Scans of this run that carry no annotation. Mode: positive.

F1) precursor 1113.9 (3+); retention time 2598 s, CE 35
Dominant | 1438.9	1438.2	1437.6	1430.1	1429.0	1201.8	1094.7	1077.8	1038.5	998.5	959.1	932.6	882.4	837.1
Intermediate | 1667.7	1299.3	1095.4	1045.6	999.4	951.3	845.6	758.7

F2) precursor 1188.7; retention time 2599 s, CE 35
Dominant | 1170.7	1169.8	1157.3	1143.6	1127.9	1031.6
Intermediate | 1171.9	1168.0	1158.9	1158.2	1153.8	1152.7	1151.8	1144.6	1127.0	1110.7	1065.6	1053.2	1030.7	1013.8	932.6	758.5

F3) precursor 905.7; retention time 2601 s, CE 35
Dominant | 887.6	774.6
Intermediate | 792.6	661.5	548.5	435.3	322.4
Minor | 774.0

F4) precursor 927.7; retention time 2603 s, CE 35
Dominant | 927.8	910.7	909.8	909.1	815.8	814.5	796.7	701.6	683.5
Intermediate | 907.0	890.9	832.8	812.9	797.7	719.4	702.7	684.5	606.5	588.6	570.5	493.5	457.4

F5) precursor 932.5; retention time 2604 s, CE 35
Dominant | 915.6	914.7	913.9	911.8	902.5	895.9	888.4	885.8	818.0
Intermediate | 909.5	899.7	897.6	896.7	895.2	893.5	880.3	873.0	855.6	817.3	796.6	758.6	741.7

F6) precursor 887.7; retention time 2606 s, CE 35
Dominant | 869.9	869.1	851.3	774.8	773.7	773.0	661.6	660.5	548.6	547.6	435.5	322.3
Intermediate | 867.4	850.6	845.8	827.7	793.1	764.8	678.8	565.6	549.4	452.3

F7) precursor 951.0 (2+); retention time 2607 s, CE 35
Dominant | 1201.7	1045.7	933.6	932.7	856.5	836.8
Intermediate | 1314.8	1056.6	932.0	922.9	915.1	914.4	907.5	904.5	857.6	845.6	828.4	814.7	760.0	758.5	657.8	601.6

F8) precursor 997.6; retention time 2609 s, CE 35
Dominant | 979.8	979.1	978.5	977.2	968.7	961.2	960.2	959.0	953.7	950.7	934.0	929.9	917.4	883.9	882.9	625.1
Intermediate | 969.7	962.3	911.2	738.1	496.2	396.9

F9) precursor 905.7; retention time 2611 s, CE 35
Dominant | 887.7	774.6
Intermediate | 887.0	792.6	661.6	548.4	435.3	322.3
Minor | 869.0	791.2

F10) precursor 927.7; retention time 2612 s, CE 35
Dominant | 927.8	910.7	909.7	908.9	815.8	814.7	701.6	588.4
Intermediate | 906.6	891.2	885.6	883.3	814.0	812.9	796.6	702.5	701.0	684.7	683.7	606.6	570.5	457.4

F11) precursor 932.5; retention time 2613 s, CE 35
Dominant | 915.6	914.5	913.7	902.7
Intermediate | 911.7	905.8	900.1	898.6	896.7	895.8	893.8	888.8	888.1	884.6	883.6	872.8	872.0	844.8	818.2	796.9	758.5	741.5

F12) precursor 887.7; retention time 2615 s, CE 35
Dominant | 869.6	868.8	865.0	851.1	841.7	774.7	773.8	772.9	661.6	548.4	435.4
Intermediate | 866.7	865.7	857.2	842.9	827.9	823.9	764.9	678.5	660.8	594.7	547.5

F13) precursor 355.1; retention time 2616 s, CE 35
Dominant | 336.9	266.9
Intermediate | 338.0	311.0	291.0	285.0
Minor | 354.9	339.0	335.1	327.2	326.5	319.1	314.0	312.1	310.0	309.1	297.0	294.9	293.0	284.4	270.2	261.0

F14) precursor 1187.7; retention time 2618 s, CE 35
Dominant | 1170.8	1169.6	1168.9	1143.7	1127.2	1031.6
Intermediate | 1157.5	1152.6	1151.6	1149.0	1144.7	1141.1	1135.0	1131.8	1127.9	1125.8	1109.6	1092.2	1076.2	1014.7	926.7	812.6

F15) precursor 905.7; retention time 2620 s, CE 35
Dominant | 887.8	887.1	774.7
Intermediate | 869.5	792.6	661.6	548.5	435.3	322.4
Minor | 886.0	884.9	873.5	872.9	868.7	859.4	845.7	811.4	791.5	790.7	769.7	768.8	679.6

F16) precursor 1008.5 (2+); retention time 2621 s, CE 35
Dominant | 1314.8	1202.7	1201.7	1084.6	1045.6	991.7	990.9	990.1	972.6	971.6	951.4	942.4	933.7	932.6	845.6	836.8	758.4
Intermediate | 1172.0	952.3	837.7	780.3	702.4

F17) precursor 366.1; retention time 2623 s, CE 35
Dominant | 349.0	348.0	347.1	204.1	186.1	168.0	138.1
Intermediate | 365.9	338.1	337.2	329.9	324.9	322.9	322.0	320.0	144.0	126.0
Minor | 345.9	331.0	321.3	319.0	307.2

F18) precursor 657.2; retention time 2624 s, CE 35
Dominant | 638.9	620.7
Intermediate | 657.2	639.9	638.0	637.0	629.0	618.9	612.9	612.0	610.9	597.9	563.9	562.8	543.2	542.4	526.3	521.1	366.1	292.1	274.2	204.0

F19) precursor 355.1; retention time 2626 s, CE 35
Dominant | 337.1	336.4	266.9
Intermediate | 354.8	327.2	313.6	311.1	291.1	284.8
Minor | 339.1	338.0	335.3	334.5	326.1	319.0	312.1	310.2	309.2	308.3	296.0	278.9	260.8

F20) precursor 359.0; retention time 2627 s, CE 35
Dominant | 341.0	340.4
Intermediate | 358.9	342.0	338.9	331.2	330.2	323.2	317.5	315.1	314.4	244.9	212.0
Minor | 318.2	313.3	312.3	285.1	279.1	270.0	265.0	246.2	226.8

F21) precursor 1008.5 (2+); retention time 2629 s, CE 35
Dominant | 1201.6	1084.7	1045.6	991.3	990.2	971.6	951.4	932.6	845.6	836.9
Intermediate | 1314.7	1202.7	1046.6	976.3	972.8	952.3	943.3	933.5	894.7	780.5	758.5	685.1

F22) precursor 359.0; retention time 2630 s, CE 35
Dominant | 341.1	340.3
Intermediate | 358.8	342.1	339.0	331.1	322.9	317.9	315.2	314.4	264.8	245.1	212.1
Minor | 327.2	313.1	286.9	271.0	269.9	269.1	262.2	258.2	246.1

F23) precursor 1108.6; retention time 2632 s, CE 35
Dominant | 1091.7	1090.7	1089.9	1080.4	1073.6	1063.7	994.7	993.7	992.6	882.5	763.4	644.5
Intermediate | 1076.8	1074.3	1066.4	1058.9	1046.8	1045.9	937.6	932.5	829.9	627.2

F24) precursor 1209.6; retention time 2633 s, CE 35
Dominant | 1193.6	1192.6	1191.8	1191.1	1166.7	1165.8	1165.0
Intermediate | 1182.7	1181.7	1175.7	1174.8	1173.8	1148.6	1147.6	1109.6	1108.7	1095.9	1078.3	823.4	745.4
Minor | 1158.2	1097.5

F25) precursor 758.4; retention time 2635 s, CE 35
Dominant | 741.6	740.4	739.7	722.1	643.9
Intermediate | 739.0	738.0	730.7	723.0	714.5	713.2	711.9	699.1	698.4	697.7	671.8	665.1	664.1	643.0	621.6	578.0	567.2

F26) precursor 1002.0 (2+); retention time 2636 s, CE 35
Dominant | 1187.8	1045.6	984.4	983.6	982.9	957.3	944.3	932.5	830.2	829.5	773.4
Intermediate | 1300.8	1188.8	1071.7	1047.8	1046.7	979.9	933.6	887.4	886.2	845.6	758.6

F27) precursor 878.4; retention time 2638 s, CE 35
Dominant | 861.5	860.5	859.6	850.5	833.5	765.4
Intermediate | 858.4	843.2	842.4	841.8	832.5	804.7	779.5	764.1	763.4	761.3	741.8	692.5	666.3	664.5	551.3	480.2

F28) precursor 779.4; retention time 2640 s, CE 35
Dominant | 762.4	761.5	760.8	758.7	751.5	744.3	742.8	666.3	665.1	664.4	551.2
Intermediate | 760.1	759.4	735.0	734.1	733.0	719.8	649.2	647.3	601.5	534.3	480.4

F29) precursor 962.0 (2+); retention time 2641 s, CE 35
Dominant | 945.2	944.4	943.6	939.4	905.5	897.1
Intermediate | 947.9	942.2	936.6	932.4	925.8	917.8	915.7	912.6	902.3	896.2	894.2	889.0	887.7	848.4	847.7	846.9

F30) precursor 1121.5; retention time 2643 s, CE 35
Dominant | 1104.5	1103.6
Intermediate | 1102.9	1091.6	1086.6	1085.6	1073.5	1056.6	977.5	830.5	700.3	679.3	425.2
Minor | 1084.9	1079.5	1007.4	842.3	813.5	717.4	565.9	550.3	548.2

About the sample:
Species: Homo sapiens
Instrument: Thermo LTQ XL
Method: gel loaded with 175ug_Peptide
Fraction: gel slice 7
Material: sweat
Treatment: exercise on treadmill
Run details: chromatography: Reversed phase; Easy-Spray PepMap 50µm x 150µm, 100Å, 2µm
Study: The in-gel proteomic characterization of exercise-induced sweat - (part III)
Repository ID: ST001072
